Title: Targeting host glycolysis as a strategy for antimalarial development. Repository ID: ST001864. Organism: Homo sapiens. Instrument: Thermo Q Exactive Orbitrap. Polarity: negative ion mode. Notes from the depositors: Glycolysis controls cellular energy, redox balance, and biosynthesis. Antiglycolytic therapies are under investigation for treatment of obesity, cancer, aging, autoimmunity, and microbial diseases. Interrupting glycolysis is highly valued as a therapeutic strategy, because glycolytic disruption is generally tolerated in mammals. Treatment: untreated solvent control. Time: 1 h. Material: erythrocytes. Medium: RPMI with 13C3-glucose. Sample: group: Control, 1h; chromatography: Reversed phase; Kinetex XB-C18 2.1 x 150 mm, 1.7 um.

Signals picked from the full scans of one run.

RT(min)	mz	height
1.70	115.997	9.4e3
1.70	185.056	9.1e3
1.72	83.023	1.1e6
1.74	60.016	1.4e6
1.75	136.050	9.4e4
1.75	168.077	1.0e4
1.75	195.051	9.2e3
1.76	68.013	1.4e6
1.76	85.003	8.0e5
1.76	75.007	7.5e5
1.76	98.023	6.9e5
1.76	65.997	2.9e5
1.76	393.962	1.2e4
1.76	115.002	1.0e4
1.76	374.992	1.0e4
1.76	88.047	9.2e3
1.78	106.039	2.1e5
1.78	235.978	4.7e4
1.78	134.895	1.9e4
1.78	232.997	1.0e4
1.78	116.931	9.2e3
1.78	144.040	9.1e3
1.78	190.053	9.0e3
1.79	83.023	1.2e6
1.84	184.985	1.3e4
1.87	138.055	1.1e5
1.87	60.018	2.1e4
1.87	60.987	1.0e4
1.88	328.058	1.2e4
1.88	182.045	9.2e3
1.89	96.968	7.2e5
1.89	173.117	9.1e3
1.92	85.003	7.8e5
1.93	152.045	6.1e4
1.93	68.014	9.3e3
1.95	60.016	1.6e6
1.97	91.028	1.0e5
1.99	68.012	1.5e6
1.99	83.023	1.3e6
1.99	85.003	8.4e5
